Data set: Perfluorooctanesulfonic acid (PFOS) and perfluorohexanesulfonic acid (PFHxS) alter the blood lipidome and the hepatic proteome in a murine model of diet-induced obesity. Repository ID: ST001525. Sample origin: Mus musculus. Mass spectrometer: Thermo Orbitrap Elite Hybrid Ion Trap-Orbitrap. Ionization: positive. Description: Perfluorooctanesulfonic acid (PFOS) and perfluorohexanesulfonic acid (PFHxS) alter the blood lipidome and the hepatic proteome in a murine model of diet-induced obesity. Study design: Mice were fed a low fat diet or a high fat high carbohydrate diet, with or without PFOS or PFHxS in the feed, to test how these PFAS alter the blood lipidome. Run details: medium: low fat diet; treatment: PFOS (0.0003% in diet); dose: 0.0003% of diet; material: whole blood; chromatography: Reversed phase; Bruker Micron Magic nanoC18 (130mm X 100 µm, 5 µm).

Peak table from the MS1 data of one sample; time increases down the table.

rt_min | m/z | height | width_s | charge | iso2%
23.20 | 516.747 | 2.4e3 | 36 | - | -
23.20 | 514.269 | 2.2e3 | 63 | - | -
23.20 | 391.209 | 1.3e3 | 58 | - | -
23.27 | 413.077 | 5.6e3 | 36 | - | -
23.42 | 455.171 | 1.4e4 | 23 | 2 | -
23.42 | 552.228 | 7.1e3 | 41 | 2 | -
23.42 | 803.424 | 6.2e3 | 99 | 1 | -
23.42 | 538.760 | 4.6e3 | 36 | 2 | -
23.42 | 536.282 | 3.8e3 | 45 | - | -
23.42 | 519.256 | 2.7e3 | 41 | - | -
23.42 | 452.163 | 2.7e3 | 23 | - | -
23.42 | 549.751 | 2.5e3 | 32 | - | -
23.42 | 527.769 | 2.3e3 | 32 | - | -
23.42 | 541.237 | 2.1e3 | 23 | - | -
23.50 | 401.193 | 4.5e4 | 18 | 2 | -
23.50 | 543.301 | 4.0e4 | 18 | 1 | -
23.50 | 498.251 | 2.3e4 | 27 | 2 | -
23.50 | 710.416 | 9.3e3 | 18 | - | -
23.50 | 569.247 | 6.8e3 | 23 | 2 | -
23.50 | 715.371 | 6.3e3 | 36 | - | -
23.50 | 419.226 | 5.8e3 | 18 | - | -
23.50 | 974.573 | 5.6e3 | 27 | 1 | -
23.50 | 547.273 | 5.2e3 | 77 | - | -
23.50 | 693.390 | 4.8e3 | 63 | - | -
23.50 | 506.237 | 2.4e3 | 18 | - | -
23.50 | 549.220 | 1.7e3 | 32 | - | -
23.65 | 384.204 | 3.6e4 | 14 | 2 | -
23.65 | 362.222 | 2.9e4 | 14 | - | -
23.65 | 370.736 | 2.4e4 | 14 | - | -
23.65 | 745.418 | 2.2e4 | 14 | - | -
23.65 | 723.437 | 2.2e4 | 14 | - | -
23.65 | 373.213 | 2.2e4 | 14 | - | -
23.65 | 613.340 | 1.6e4 | 18 | - | -
23.65 | 547.332 | 1.1e4 | 18 | - | -
23.65 | 591.358 | 1.1e4 | 18 | - | -
23.80 | 825.468 | 1.3e4 | 77 | 1 | -
23.80 | 591.260 | 1.2e4 | 23 | 2 | -
23.80 | 781.442 | 9.2e3 | 81 | - | -
23.80 | 847.450 | 8.9e3 | 63 | 1 | -
23.80 | 560.773 | 7.4e3 | 36 | 2 | -
23.80 | 558.296 | 5.6e3 | 54 | 2 | -
23.80 | 1018.599 | 4.8e3 | 23 | - | -
23.80 | 549.782 | 4.3e3 | 32 | - | -
23.80 | 659.246 | 3.8e3 | 23 | - | -
23.80 | 842.494 | 3.1e3 | 77 | - | -
23.80 | 571.233 | 2.7e3 | 32 | - | -
23.80 | 798.468 | 2.0e3 | 77 | - | -
23.80 | 1002.576 | 1.9e3 | 23 | - | -
23.80 | 487.300 | 1.6e3 | 27 | - | -
23.88 | 520.264 | 4.3e4 | 23 | 2 | -
23.88 | 423.207 | 3.3e4 | 18 | 2 | -
23.88 | 829.439 | 2.5e4 | 18 | 1 | -
23.88 | 807.458 | 2.0e4 | 18 | 1 | -
23.88 | 574.242 | 1.0e4 | 32 | 2 | -
23.88 | 891.476 | 8.9e3 | 77 | - | -
23.88 | 541.270 | 5.3e3 | 36 | 2 | -
23.88 | 571.764 | 3.6e3 | 36 | - | -
23.88 | 563.251 | 3.0e3 | 41 | - | -
23.95 | 477.184 | 1.1e4 | 23 | 2 | -
23.95 | 569.286 | 4.1e3 | 32 | - | -
23.95 | 754.442 | 4.0e3 | 18 | - | -
24.03 | 406.217 | 4.0e4 | 18 | - | -
24.03 | 392.749 | 2.7e4 | 18 | - | -
24.03 | 384.235 | 2.5e4 | 18 | - | -
24.03 | 784.489 | 2.1e4 | 18 | - | -
24.03 | 395.226 | 2.0e4 | 18 | - | -
24.03 | 403.740 | 1.5e4 | 18 | - | -
24.03 | 635.384 | 6.7e3 | 27 | - | -
24.10 | 550.263 | 6.1e3 | 23 | 2 | -
24.18 | 613.273 | 1.4e4 | 23 | 2 | -
24.18 | 869.494 | 1.2e4 | 77 | 1 | -
24.18 | 596.255 | 1.1e4 | 36 | 2 | -
24.18 | 582.786 | 1.1e4 | 32 | 2 | -
24.18 | 580.309 | 9.1e3 | 36 | 2 | -
24.18 | 591.299 | 8.2e3 | 45 | 2 | -
24.18 | 563.283 | 8.1e3 | 32 | 2 | -
24.18 | 571.795 | 7.5e3 | 36 | 2 | -
24.18 | 593.776 | 5.3e3 | 36 | - | -
24.18 | 610.264 | 4.5e3 | 32 | - | -
24.18 | 886.521 | 3.7e3 | 68 | - | -
24.18 | 892.479 | 3.6e3 | 63 | - | -
24.18 | 553.273 | 3.6e3 | 23 | - | -
24.18 | 574.273 | 3.5e3 | 45 | - | -
24.18 | 936.505 | 3.5e3 | 77 | - | -
24.18 | 1062.625 | 3.2e3 | 23 | - | -
24.18 | 585.264 | 3.2e3 | 41 | - | -
24.18 | 588.822 | 2.3e3 | 54 | - | -
24.18 | 590.769 | 2.0e3 | 23 | - | -
24.25 | 868.510 | 1.6e4 | 18 | - | -
24.25 | 851.483 | 7.7e3 | 27 | 1 | -
24.25 | 873.465 | 6.7e3 | 23 | - | -
24.25 | 593.247 | 3.4e3 | 50 | - | -
24.33 | 445.219 | 1.7e4 | 14 | - | -
24.33 | 499.198 | 6.8e3 | 23 | - | -
24.33 | 459.574 | 1.7e3 | 27 | - | -
24.33 | 697.902 | 1.6e3 | 23 | - | -
24.41 | 414.762 | 1.4e4 | 18 | - | -
24.41 | 406.249 | 1.2e4 | 18 | - | -
24.41 | 428.231 | 1.2e4 | 18 | - | -
24.41 | 935.502 | 8.3e3 | 77 | - | -
24.48 | 635.286 | 1.3e4 | 23 | 2 | -
24.48 | 913.520 | 1.3e4 | 81 | 1 | 15
24.48 | 957.546 | 1.0e4 | 77 | 1 | -
24.48 | 572.276 | 7.0e3 | 23 | - | -
24.48 | 979.528 | 6.8e3 | 72 | 1 | -
24.48 | 610.835 | 4.5e3 | 32 | - | -
24.48 | 575.286 | 4.5e3 | 18 | - | -
24.48 | 930.547 | 4.4e3 | 68 | - | -
24.48 | 703.272 | 3.9e3 | 27 | - | -
24.48 | 507.280 | 3.2e3 | 186 | - | -
24.55 | 618.268 | 1.4e4 | 32 | 2 | -
24.55 | 604.800 | 1.4e4 | 32 | 2 | -
24.55 | 602.322 | 1.4e4 | 27 | 2 | -
24.55 | 585.296 | 1.1e4 | 41 | 2 | -
24.55 | 593.809 | 9.8e3 | 32 | 2 | -
24.55 | 613.313 | 9.6e3 | 32 | 2 | -
24.55 | 615.790 | 8.5e3 | 27 | 2 | -
24.55 | 487.299 | 5.4e3 | 23 | - | -
24.55 | 607.277 | 5.1e3 | 32 | 2 | -
24.55 | 596.287 | 4.2e3 | 41 | - | -
24.55 | 615.259 | 3.8e3 | 27 | - | -
24.55 | 612.782 | 2.7e3 | 27 | - | -
24.55 | 695.425 | 1.8e3 | 23 | - | -
24.63 | 463.253 | 3.5e3 | 195 | - | -
24.63 | 595.841 | 2.6e3 | 36 | - | -
24.63 | 606.832 | 2.3e3 | 36 | - | -
24.63 | 552.307 | 2.3e3 | 27 | - | -
24.63 | 551.306 | 2.2e3 | 224 | - | -
24.63 | 571.811 | 2.1e3 | 22 | - | -
24.70 | 895.510 | 4.0e3 | 63 | 1 | -
24.70 | 472.619 | 2.0e3 | 32 | - | -
24.78 | 657.299 | 1.6e4 | 23 | 2 | -
24.78 | 594.289 | 6.3e3 | 23 | 2 | -
24.78 | 597.299 | 5.5e3 | 18 | - | -
24.78 | 432.885 | 4.7e3 | 50 | - | -
24.78 | 725.285 | 4.6e3 | 23 | - | -
24.78 | 654.290 | 4.5e3 | 23 | - | -
24.78 | 1023.554 | 4.0e3 | 77 | 1 | -
24.78 | 400.538 | 3.5e3 | 32 | - | -
24.78 | 521.211 | 3.4e3 | 27 | - | -
24.78 | 488.590 | 2.0e3 | 45 | - | -
24.78 | 609.266 | 1.7e3 | 18 | - | -
24.78 | 959.552 | 1.7e3 | 36 | - | -
24.86 | 626.813 | 1.9e4 | 27 | 2 | -
24.86 | 607.309 | 1.8e4 | 27 | 2 | -
24.86 | 615.822 | 1.5e4 | 32 | 2 | -
24.86 | 635.325 | 1.4e4 | 32 | 2 | -
24.86 | 640.281 | 1.4e4 | 27 | 2 | -
24.86 | 637.803 | 1.1e4 | 27 | 2 | -
24.86 | 629.290 | 6.3e3 | 23 | - | -
24.86 | 618.300 | 5.6e3 | 32 | 2 | -
24.86 | 637.273 | 3.3e3 | 32 | - | -
24.86 | 634.795 | 3.2e3 | 23 | - | -
24.86 | 593.823 | 1.8e3 | 18 | - | -
24.93 | 624.335 | 1.6e4 | 32 | 2 | -
24.93 | 632.848 | 5.8e3 | 27 | - | -
24.93 | 617.854 | 4.1e3 | 41 | 2 | -
25.01 | 489.777 | 3.9e4 | 18 | 2 | -
25.01 | 492.255 | 3.6e4 | 18 | 2 | -
25.01 | 481.263 | 3.3e4 | 18 | - | -
25.01 | 487.299 | 3.2e4 | 18 | 2 | -
25.01 | 481.765 | 8.5e3 | 14 | - | -
25.01 | 676.303 | 4.1e3 | 36 | - | -
25.01 | 1067.580 | 3.1e3 | 59 | - | -
25.01 | 939.536 | 2.8e3 | 68 | - | -
25.01 | 486.960 | 2.4e3 | 27 | - | -
25.01 | 501.635 | 2.0e3 | 27 | - | -
25.08 | 415.213 | 1.1e4 | 18 | - | -
25.08 | 679.312 | 1.1e4 | 23 | 2 | -
25.08 | 1001.572 | 8.2e3 | 68 | 1 | -
25.08 | 616.303 | 6.4e3 | 18 | 2 | -
25.08 | 1045.598 | 5.9e3 | 59 | - | -
25.08 | 619.312 | 5.3e3 | 23 | - | -
25.08 | 415.548 | 4.2e3 | 36 | - | -
25.08 | 413.208 | 3.6e3 | 32 | - | -
25.08 | 1018.599 | 3.4e3 | 59 | - | -
25.08 | 587.328 | 2.8e3 | 50 | - | -
25.08 | 413.077 | 2.6e3 | 45 | - | -
25.08 | 595.333 | 2.0e3 | 59 | - | -
25.16 | 629.322 | 2.6e4 | 27 | 2 | -
25.16 | 637.835 | 1.9e4 | 32 | 2 | -
25.16 | 646.348 | 1.8e4 | 32 | 2 | -
25.16 | 648.826 | 1.8e4 | 32 | 2 | -
25.16 | 657.339 | 1.3e4 | 32 | 2 | -
25.16 | 662.294 | 8.8e3 | 36 | 2 | -
25.16 | 640.312 | 7.6e3 | 27 | 2 | -
25.16 | 639.792 | 2.8e3 | 18 | - | -
25.23 | 659.816 | 9.4e3 | 27 | 2 | -
25.23 | 654.861 | 5.7e3 | 32 | - | -
25.23 | 651.303 | 5.3e3 | 27 | 2 | -
25.23 | 639.867 | 4.4e3 | 50 | - | -
25.23 | 659.285 | 3.6e3 | 50 | - | -
25.23 | 656.808 | 2.8e3 | 45 | - | -
25.23 | 650.858 | 2.7e3 | 45 | - | -
25.23 | 596.334 | 2.5e3 | 18 | - | -
25.31 | 630.330 | 4.5e4 | 23 | 2 | -
25.31 | 500.799 | 2.3e4 | 18 | 2 | -
25.31 | 492.286 | 2.0e4 | 18 | 2 | -
25.31 | 514.267 | 1.6e4 | 23 | 2 | -
25.31 | 511.790 | 1.5e4 | 18 | - | -
